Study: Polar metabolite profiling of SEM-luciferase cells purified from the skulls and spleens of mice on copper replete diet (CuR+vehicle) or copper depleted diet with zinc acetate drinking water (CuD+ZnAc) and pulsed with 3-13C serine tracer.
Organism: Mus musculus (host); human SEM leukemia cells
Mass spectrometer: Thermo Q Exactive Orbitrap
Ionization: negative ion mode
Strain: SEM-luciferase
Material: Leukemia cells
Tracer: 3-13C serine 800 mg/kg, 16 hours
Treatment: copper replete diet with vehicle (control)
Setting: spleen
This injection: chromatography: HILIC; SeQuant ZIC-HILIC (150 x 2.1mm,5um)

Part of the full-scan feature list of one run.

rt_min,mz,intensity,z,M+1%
0.16,94.981,8.3e6,-,-
0.28,94.981,7.7e6,-,-
0.55,94.981,9.9e6,-,-
0.73,94.981,1.1e7,-,-
1.12,94.981,1.2e7,-,-
1.31,94.981,1.3e7,-,-
1.68,885.556,9.4e6,1,53
1.78,283.265,3.6e7,1,20
1.80,255.234,4.2e7,1,17
1.80,281.249,1.1e7,1,19
1.80,538.155,9.5e6,1,33
1.80,842.563,6.0e6,1,48
1.80,818.561,5.2e6,1,44
1.80,844.578,4.9e6,1,52
1.81,227.202,2.1e7,1,17
1.85,379.008,2.0e8,-,-
1.85,293.177,2.6e7,1,18
1.85,333.015,1.9e7,1,15
1.85,309.172,9.3e6,1,20
1.85,347.036,4.6e6,1,16
1.89,306.986,1.3e7,-,-
1.91,242.013,1.5e7,1,10
1.91,374.246,8.9e6,1,25
1.91,847.007,4.8e6,1,36
1.93,422.998,2.6e8,1,19
1.93,226.019,7.9e7,1,10
1.93,153.997,4.9e7,1,6
1.93,380.011,3.3e7,-,-
1.93,350.976,1.2e7,-,-
1.93,547.964,1.0e7,1,26
1.95,381.003,1.6e7,1,17
2.01,274.003,9.2e6,-,-
2.01,257.982,8.7e6,1,14
2.01,258.008,6.0e6,-,-
2.04,205.160,1.6e7,1,15
2.04,242.177,1.6e7,1,14
2.04,157.124,8.7e6,1,9
2.04,171.140,5.8e6,1,13
2.06,94.981,1.6e7,-,-
2.06,143.108,7.9e6,1,9
2.12,254.698,6.2e6,3,34
2.16,129.092,6.3e6,1,6
2.20,422.117,1.2e7,2,49
2.20,115.077,9.4e6,1,6
2.25,120.999,6.2e6,-,-
2.27,155.986,4.0e7,1,7
2.27,161.036,1.2e7,1,10
2.27,199.976,1.2e7,1,10
2.27,107.036,9.5e6,-,-
2.27,106.041,5.6e6,-,-
2.27,192.013,5.0e6,-,-
2.29,141.983,7.4e6,1,8
2.33,120.999,7.9e6,-,-
2.35,112.986,9.9e6,-,-
2.43,170.002,1.4e7,-,-
2.43,220.019,5.8e6,-,-
2.50,193.008,6.8e7,-,-
2.50,170.002,2.4e7,1,8
2.50,190.055,8.5e6,1,9
2.58,164.989,4.5e7,-,-
2.58,169.992,3.9e7,-,-
2.58,180.988,1.2e7,-,-
2.58,646.989,8.0e6,1,32
2.58,136.994,7.5e6,-,-
2.58,161.990,7.2e6,-,-
2.58,122.007,5.8e6,-,-
2.58,194.011,5.8e6,1,5
2.60,148.994,8.0e7,1,8
2.60,446.973,6.1e7,1,19
2.60,179.996,1.9e7,-,-
2.60,150.002,1.3e7,-,-
2.60,147.020,1.1e7,-,-
2.62,120.999,1.0e7,-,-
2.64,366.971,7.9e6,-,-
2.66,222.982,6.8e7,-,-
2.66,121.030,8.2e6,-,-
2.66,126.968,6.4e6,-,-
2.66,448.967,5.3e6,-,-
2.71,178.992,2.6e8,-,-
2.71,123.009,8.9e6,-,-
2.71,223.986,6.0e6,1,10
2.73,107.992,1.3e7,-,-
2.73,82.996,6.3e6,-,-
2.75,126.968,2.5e7,-,-
2.77,136.004,1.6e7,-,-
2.79,460.906,5.9e6,1,19
2.81,82.996,1.1e7,1,7
2.83,124.994,1.6e7,-,-
2.85,365.976,4.5e7,1,12
2.85,126.968,4.2e7,1,6
2.85,142.963,3.8e7,1,5
2.85,292.965,3.3e7,1,13
2.85,458.910,3.3e7,1,17
2.85,107.992,2.5e7,1,6
2.85,274.985,1.9e7,1,13
2.85,382.949,1.8e7,1,14
2.85,170.958,1.6e7,-,-
2.85,378.989,8.1e6,1,16
2.85,152.972,7.3e6,-,-
2.85,230.947,5.6e6,-,-
2.87,184.961,1.5e8,-,-
2.87,110.991,1.4e8,-,-
2.87,154.963,1.0e8,1,6
2.87,123.009,2.9e7,1,7
2.87,136.004,2.2e7,1,7
2.87,114.968,1.7e7,1,4
2.87,82.996,1.5e7,-,-
2.87,291.957,7.7e6,-,-
2.87,200.956,5.6e6,-,-
2.87,167.989,5.5e6,-,-
2.87,150.986,5.1e6,-,-
2.87,113.960,4.8e6,-,-
2.88,426.938,4.5e8,1,16
2.88,338.958,2.3e7,-,-
2.88,186.957,1.3e7,-,-
2.88,289.954,1.2e7,1,17
2.88,153.007,8.3e6,-,-
2.88,153.993,7.9e6,-,-
2.90,228.951,6.7e7,1,5
2.92,319.970,2.1e7,1,17
2.92,185.965,9.5e6,-,-
2.92,155.976,8.6e6,-,-
2.92,212.965,5.7e6,-,-
2.94,410.961,4.2e7,1,19
2.94,381.971,1.0e7,-,-
2.94,416.948,5.0e6,-,-
2.94,141.956,4.5e6,-,-
2.96,107.992,2.7e7,-,-
2.98,229.959,1.4e7,-,-
2.98,111.995,1.1e7,-,-
2.98,164.018,7.3e6,-,-
2.98,138.969,4.5e6,-,-
3.02,153.993,1.0e7,-,-
3.02,321.986,5.0e6,-,-
3.04,168.984,3.5e7,-,-
3.04,257.995,2.0e7,-,-
3.04,822.915,1.2e7,1,38
3.04,218.104,1.1e7,-,-
3.04,154.985,9.2e6,-,-
3.06,110.991,1.9e8,-,-
3.08,124.994,1.8e7,-,-
3.13,122.991,7.2e7,-,-
3.13,520.964,4.5e6,-,-
3.15,260.988,4.1e7,-,-
3.15,153.993,9.8e6,-,-
3.15,262.989,4.6e6,-,-
3.19,260.969,7.9e6,-,-
3.19,576.769,6.2e6,-,-
3.21,152.989,1.9e8,-,-
3.21,245.982,2.4e7,-,-
3.21,215.995,1.1e7,-,-
3.21,208.974,6.2e6,-,-
3.21,234.970,5.7e6,-,-
3.21,226.009,4.5e6,-,-
3.23,196.979,7.3e7,-,-
3.23,351.980,4.9e7,-,-
3.23,257.996,2.8e7,-,-
3.23,232.993,5.5e6,-,-
3.23,177.979,4.8e6,-,-
3.25,197.978,8.6e6,-,-
3.25,206.990,7.3e6,-,-
3.29,260.981,4.9e7,-,-
3.29,140.982,2.8e7,-,-
3.29,151.981,9.3e6,-,-
3.29,228.997,8.2e6,-,-
3.29,352.982,7.1e6,-,-
3.30,110.991,1.5e8,-,-
3.30,200.018,3.7e7,-,-
3.30,138.020,3.2e7,-,-
3.30,170.995,1.7e7,-,-
3.30,126.968,1.2e7,-,-
3.30,129.020,1.0e7,-,-
3.30,112.987,1.0e7,-,-
3.30,185.969,8.1e6,-,-
3.32,227.005,2.5e7,-,-
3.32,123.986,4.5e6,-,-
3.34,226.010,4.8e6,-,-
3.36,257.982,4.1e9,-,-
3.36,275.980,9.3e7,-,-
3.36,122.991,7.4e7,-,-
3.36,201.002,1.1e7,-,-
3.36,305.971,7.1e6,-,-
3.36,174.984,5.5e6,-,-
3.36,236.969,5.4e6,-,-
3.38,259.978,3.6e8,-,-
3.38,232.974,5.6e7,-,-
3.38,139.990,4.0e7,-,-
3.38,230.990,3.3e7,-,-
3.38,230.982,1.5e7,-,-
3.38,274.980,1.3e7,-,-
3.38,277.976,1.1e7,-,-
3.38,135.987,1.1e7,-,-
3.38,261.975,9.2e6,-,-
3.38,171.015,8.0e6,-,-
3.40,231.990,4.2e7,-,-
3.40,244.974,1.5e7,-,-
3.40,154.985,1.0e7,-,-
3.42,197.987,2.4e8,-,-
3.42,188.984,5.2e6,-,-
3.44,352.972,3.0e7,-,-
3.44,153.993,8.5e6,-,-
3.44,175.010,8.2e6,-,-
3.44,257.868,8.1e6,-,-
3.46,590.279,5.2e6,-,-
3.48,257.996,2.7e7,-,-
3.52,234.985,5.8e6,-,-
3.53,205.987,4.5e7,-,-
3.53,201.992,1.0e7,-,-
3.53,257.960,6.6e6,-,-
3.55,169.992,2.4e8,-,-
3.55,153.993,8.7e6,-,-
3.55,212.984,7.7e6,-,-
3.57,261.982,3.4e7,-,-
3.57,217.987,2.5e7,-,-
3.57,123.999,1.1e7,-,-
3.57,111.995,9.9e6,-,-
3.57,153.993,8.1e6,-,-
3.57,123.995,6.1e6,-,-
3.59,139.990,4.0e7,-,-
3.59,198.990,2.0e7,-,-
3.59,257.964,1.2e7,-,-
3.59,201.021,6.1e6,-,-
3.67,198.002,5.5e6,-,-
3.69,106.996,1.3e7,-,-
3.69,189.992,7.4e6,-,-
3.69,256.975,5.6e6,-,-
3.71,162.002,8.9e6,-,-
3.71,214.987,6.9e6,-,-
3.71,87.997,6.5e6,-,-
3.71,278.984,4.9e6,-,-
3.73,110.991,1.4e8,-,-
3.73,164.072,8.7e6,-,-
3.73,258.004,5.5e6,-,-
3.74,258.095,7.5e6,-,-
3.80,308.991,9.9e6,-,-
3.80,228.979,8.6e6,-,-
3.80,134.007,5.6e6,-,-
3.82,139.990,3.8e7,-,-
3.82,257.996,2.6e7,-,-
3.82,216.979,1.7e7,1,18
3.82,87.996,7.0e6,-,-
3.82,207.983,5.1e6,-,-
3.84,395.001,7.7e6,-,-
3.86,154.985,9.5e6,-,-
3.86,153.992,7.5e6,-,-
3.88,277.996,9.1e6,-,-
3.88,398.968,7.1e6,-,-
3.88,139.986,5.9e6,-,-
3.88,218.990,4.5e6,-,-
3.90,394.993,2.2e7,-,-
3.90,204.979,1.2e7,-,-
3.95,153.997,5.3e8,1,7
3.95,199.983,1.3e7,-,-
3.95,123.999,1.2e7,-,-
3.95,261.996,7.3e6,-,-
3.97,139.990,3.4e7,-,-
3.97,151.981,9.7e6,-,-
3.99,110.991,1.4e8,-,-
3.99,397.965,4.4e7,-,-
3.99,233.982,3.7e7,-,-
3.99,795.941,6.1e6,-,-
3.99,258.004,5.6e6,-,-
4.01,258.092,5.8e6,-,-
4.03,225.997,5.1e6,-,-
4.03,395.178,4.6e6,-,-
4.05,153.992,7.2e6,-,-
4.07,87.885,3.1e7,-,-
4.07,309.986,1.0e7,-,-
4.07,791.001,7.8e6,-,-
4.07,154.996,4.7e6,-,-
4.09,304.979,1.1e7,-,-
4.11,394.752,4.6e6,-,-
4.13,231.983,2.2e7,-,-
4.13,398.957,6.7e6,-,-
4.13,257.872,6.5e6,-,-
4.13,174.984,5.1e6,-,-
4.16,197.481,1.0e7,-,-
4.18,260.993,3.7e7,-,-
4.18,278.984,5.2e6,-,-
4.20,394.988,1.7e7,-,-
4.28,139.990,4.0e7,-,-
4.28,394.940,2.5e7,-,-
4.28,98.743,6.2e6,-,-
4.28,258.096,5.6e6,-,-
4.30,87.884,2.3e7,-,-
4.30,87.995,6.7e6,-,-
4.32,394.966,3.3e9,1,16
4.32,790.943,9.1e8,1,35
4.32,87.885,3.2e7,-,-
4.32,87.997,9.5e6,-,-
4.34,276.989,4.3e7,-,-
4.34,111.995,9.0e6,-,-
4.34,306.968,5.5e6,-,-
4.37,306.986,7.4e8,1,12
4.37,396.971,4.8e7,-,-
4.37,257.996,2.4e7,-,-
4.39,273.977,8.0e7,-,-
4.39,138.020,3.8e7,-,-
4.39,257.971,3.1e7,-,-
4.39,394.945,2.5e7,-,-
4.39,242.982,2.4e7,1,16
4.39,353.975,5.9e6,-,-
4.41,258.985,5.7e8,-,-
4.41,138.986,5.7e8,-,-
4.41,259.985,4.5e8,-,-
4.41,350.976,3.2e8,-,-
4.41,229.987,2.3e8,-,-
4.41,169.992,2.3e8,-,-
4.41,110.991,1.3e8,-,-
4.41,303.975,7.0e7,-,-
4.41,257.968,3.5e7,-,-
4.41,199.010,2.5e7,-,-
4.41,213.992,2.0e7,1,16
4.41,172.023,1.5e7,1,14
4.41,171.988,1.3e7,-,-
4.41,258.000,1.2e7,-,-
4.41,203.995,1.1e7,-,-
4.41,258.004,6.2e6,-,-
4.41,257.868,5.9e6,-,-
4.41,174.002,5.2e6,-,-
4.41,257.956,4.8e6,-,-
4.43,228.013,3.3e7,1,15
4.43,301.012,1.1e7,-,-
4.43,275.973,8.6e6,-,-
4.45,140.982,2.9e7,-,-
4.47,275.014,1.4e7,1,21
4.47,272.003,1.2e7,1,17
4.47,269.040,1.0e7,-,-
4.47,199.038,7.8e6,-,-
4.49,184.961,7.6e6,-,-
4.49,148.994,7.4e6,-,-
4.49,181.992,4.7e6,-,-
4.53,110.991,9.8e7,-,-
4.53,325.185,6.8e6,-,-
4.58,426.938,2.1e7,1,17
4.58,178.992,1.8e7,-,-
4.64,130.088,4.3e7,1,8
4.64,812.925,8.4e6,-,-
4.64,311.169,5.8e6,-,-
4.68,169.992,1.1e8,-,-
4.70,89.025,1.9e7,-,-
4.70,137.105,6.2e6,-,-
4.72,129.020,7.9e6,-,-
4.72,908.022,7.3e6,1,41
4.76,147.030,7.6e6,-,-
4.89,416.948,6.5e6,-,-
4.93,148.044,1.3e7,1,7
4.99,203.083,2.0e7,1,12
5.14,130.088,9.6e6,-,-
5.22,139.990,5.7e6,-,-
5.23,89.025,2.8e7,-,-
5.25,758.972,1.1e7,-,-
5.29,129.020,1.8e7,-,-
5.29,177.041,9.3e6,1,8
5.33,139.990,5.3e6,-,-
5.37,129.020,2.5e7,-,-
5.39,99.009,8.1e6,-,-
5.39,112.988,8.1e6,-,-
5.41,142.999,1.9e7,-,-
5.46,99.009,1.2e7,-,-
5.46,190.036,7.4e6,1,10
5.48,112.988,1.2e7,1,7
5.48,409.044,5.7e6,-,-
5.50,129.020,4.0e7,1,5
5.50,586.994,8.4e6,1,26
5.52,173.010,3.2e7,-,-
5.52,233.031,1.8e7,1,11
5.52,145.015,6.5e6,-,-
5.54,111.009,1.3e7,-,-
5.56,142.999,2.4e7,1,6
5.56,362.994,1.6e7,-,-
5.56,391.034,1.3e7,1,14
5.64,89.025,2.0e7,-,-
5.66,169.992,1.5e7,-,-
5.71,99.009,7.5e6,-,-
5.75,142.999,1.7e7,-,-
5.85,99.009,5.1e6,-,-
5.89,116.072,6.3e7,1,5
5.89,128.036,5.8e6,-,-
5.96,89.025,9.8e6,-,-
6.02,114.056,7.3e7,1,6
6.02,128.036,9.7e6,-,-
6.12,75.009,1.1e7,1,2
6.14,146.046,2.5e7,1,12
6.14,128.036,1.2e7,1,6
6.16,364.992,1.7e8,1,15
6.16,173.010,3.1e7,1,7
6.16,101.025,7.8e6,1,5
6.16,321.002,6.8e6,1,26
6.16,119.035,5.9e6,-,-
6.16,187.098,4.8e6,1,11
6.16,189.041,4.8e6,-,-
6.17,274.001,1.9e7,1,10
6.17,152.996,1.2e7,-,-
6.17,230.011,5.9e6,1,12
6.17,123.999,5.1e6,1,8
6.17,518.965,4.7e6,1,28
6.19,383.048,7.8e6,1,14
6.19,115.004,4.5e6,-,-
6.21,191.020,5.4e7,1,7
